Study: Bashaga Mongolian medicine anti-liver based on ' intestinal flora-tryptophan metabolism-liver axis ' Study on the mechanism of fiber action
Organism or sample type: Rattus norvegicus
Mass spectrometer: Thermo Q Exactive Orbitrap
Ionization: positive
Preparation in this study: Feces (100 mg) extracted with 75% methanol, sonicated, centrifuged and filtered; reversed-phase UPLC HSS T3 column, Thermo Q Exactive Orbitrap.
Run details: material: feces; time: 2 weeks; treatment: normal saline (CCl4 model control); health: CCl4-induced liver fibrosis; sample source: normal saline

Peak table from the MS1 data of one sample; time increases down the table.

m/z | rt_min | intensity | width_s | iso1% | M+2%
240.0870 | 2.44 | 5.8e5 | 15 | - | -
147.1130 | 2.44 | 5.0e5 | 23 | - | -
329.1711 | 2.44 | 4.8e5 | 14 | - | -
282.1339 | 2.44 | 4.5e5 | 16 | - | -
190.0714 | 2.44 | 3.6e5 | 12 | - | -
319.1503 | 2.44 | 3.4e5 | 19 | - | -
172.0606 | 2.44 | 3.1e5 | 8 | - | -
276.1557 | 2.44 | 2.6e5 | 19 | - | -
332.1453 | 2.44 | 2.6e5 | 8 | - | -
371.1818 | 2.44 | 2.6e5 | 12 | - | -
157.0975 | 2.44 | 2.5e5 | 14 | - | -
300.1193 | 2.44 | 2.4e5 | 10 | - | -
172.1083 | 2.47 | 1.9e6 | 12 | - | -
227.1393 | 2.47 | 1.8e6 | 14 | - | -
137.1076 | 2.47 | 1.7e6 | 11 | - | -
229.1186 | 2.47 | 1.5e6 | 13 | - | -
246.1451 | 2.47 | 1.3e6 | 11 | - | -
245.1503 | 2.47 | 1.3e6 | 14 | - | -
219.1342 | 2.47 | 1.2e6 | 11 | - | -
265.1550 | 2.47 | 1.2e6 | 36 | - | -
324.1923 | 2.47 | 1.0e6 | 13 | - | -
190.1441 | 2.47 | 9.9e5 | 8 | - | -
195.1132 | 2.47 | 9.8e5 | 19 | - | -
342.1662 | 2.47 | 9.6e5 | 14 | - | -
286.1400 | 2.47 | 8.3e5 | 14 | - | -
156.0771 | 2.47 | 8.2e5 | 19 | - | -
257.1498 | 2.47 | 8.0e5 | 16 | - | -
185.0925 | 2.47 | 7.3e5 | 13 | - | -
221.1288 | 2.47 | 7.0e5 | 15 | - | -
127.0394 | 2.47 | 6.9e5 | 21 | - | -
201.1237 | 2.47 | 6.8e5 | 16 | - | -
256.1295 | 2.47 | 6.8e5 | 16 | - | -
288.2033 | 2.47 | 6.8e5 | 11 | - | -
277.0935 | 2.47 | 6.7e5 | 8 | - | -
242.1138 | 2.47 | 5.9e5 | 21 | - | -
294.1187 | 2.47 | 5.6e5 | 14 | - | -
256.0818 | 2.47 | 5.3e5 | 14 | - | -
318.1662 | 2.47 | 5.2e5 | 19 | - | -
182.0678 | 2.47 | 4.9e5 | 11 | - | -
188.1284 | 2.47 | 4.8e5 | 19 | - | -
261.1812 | 2.47 | 4.5e5 | 13 | - | -
111.0446 | 2.47 | 4.5e5 | 13 | - | -
270.1452 | 2.47 | 4.5e5 | 32 | - | -
312.1556 | 2.47 | 4.4e5 | 21 | - | -
300.1447 | 2.47 | 4.3e5 | 11 | - | -
254.1866 | 2.47 | 4.3e5 | 8 | - | -
328.1606 | 2.47 | 4.2e5 | 8 | - | -
262.1289 | 2.47 | 4.2e5 | 14 | - | -
258.1452 | 2.47 | 4.0e5 | 21 | - | -
167.0818 | 2.47 | 3.4e5 | 14 | - | -
255.0978 | 2.47 | 3.4e5 | 15 | - | -
270.1087 | 2.47 | 3.3e5 | 8 | - | -
180.0659 | 2.47 | 2.8e5 | 32 | - | -
312.1449 | 2.47 | 2.5e5 | 17 | - | -
198.1241 | 2.47 | 2.3e5 | 11 | - | -
290.1239 | 2.47 | 2.1e5 | 19 | - | -
270.1815 | 2.47 | 2.0e5 | 11 | - | -
153.0661 | 2.51 | 1.6e6 | 8 | - | -
225.1237 | 2.51 | 1.6e6 | 17 | - | -
300.1921 | 2.51 | 1.5e6 | 8 | - | -
240.1235 | 2.51 | 1.4e6 | 11 | - | -
151.0617 | 2.51 | 1.4e6 | 8 | - | -
160.0971 | 2.51 | 1.4e6 | 6 | - | -
194.1180 | 2.51 | 1.4e6 | 8 | - | -
212.0921 | 2.51 | 1.3e6 | 19 | - | -
189.1236 | 2.51 | 1.0e6 | 13 | - | -
194.0816 | 2.51 | 9.8e5 | 11 | - | -
212.1032 | 2.51 | 9.6e5 | 13 | - | -
159.1495 | 2.51 | 9.5e5 | 8 | - | -
198.0765 | 2.51 | 9.3e5 | 13 | - | -
241.1186 | 2.51 | 9.0e5 | 15 | - | -
310.1764 | 2.51 | 8.6e5 | 15 | - | -
241.1549 | 2.51 | 8.2e5 | 19 | - | -
199.1081 | 2.51 | 7.4e5 | 21 | - | -
142.0865 | 2.51 | 7.3e5 | 13 | - | -
269.1137 | 2.51 | 6.9e5 | 13 | - | -
271.1295 | 2.51 | 6.4e5 | 13 | - | -
216.1346 | 2.51 | 6.3e5 | 15 | - | -
230.1027 | 2.51 | 6.1e5 | 13 | - | -
253.1187 | 2.51 | 6.0e5 | 28 | - | -
214.1188 | 2.51 | 5.9e5 | 19 | - | -
210.0765 | 2.51 | 5.8e5 | 13 | - | -
253.0823 | 2.51 | 5.8e5 | 13 | - | -
207.1132 | 2.51 | 5.7e5 | 21 | - | -
283.1406 | 2.51 | 5.6e5 | 13 | - | -
257.1135 | 2.51 | 5.6e5 | 19 | - | -
128.0710 | 2.51 | 5.6e5 | 25 | - | -
299.1246 | 2.51 | 5.4e5 | 17 | - | -
342.1551 | 2.51 | 5.3e5 | 15 | - | -
287.1242 | 2.51 | 5.3e5 | 14 | - | -
300.1560 | 2.51 | 5.1e5 | 13 | - | -
284.1608 | 2.51 | 4.9e5 | 19 | - | -
266.1867 | 2.51 | 4.9e5 | 13 | - | -
121.0653 | 2.51 | 4.9e5 | 13 | - | -
313.1761 | 2.51 | 4.8e5 | 17 | - | -
296.1609 | 2.51 | 4.7e5 | 32 | - | -
232.1295 | 2.51 | 4.6e5 | 16 | - | -
239.1030 | 2.51 | 4.4e5 | 15 | - | -
314.1712 | 2.51 | 4.0e5 | 19 | - | -
341.1712 | 2.51 | 3.9e5 | 21 | - | -
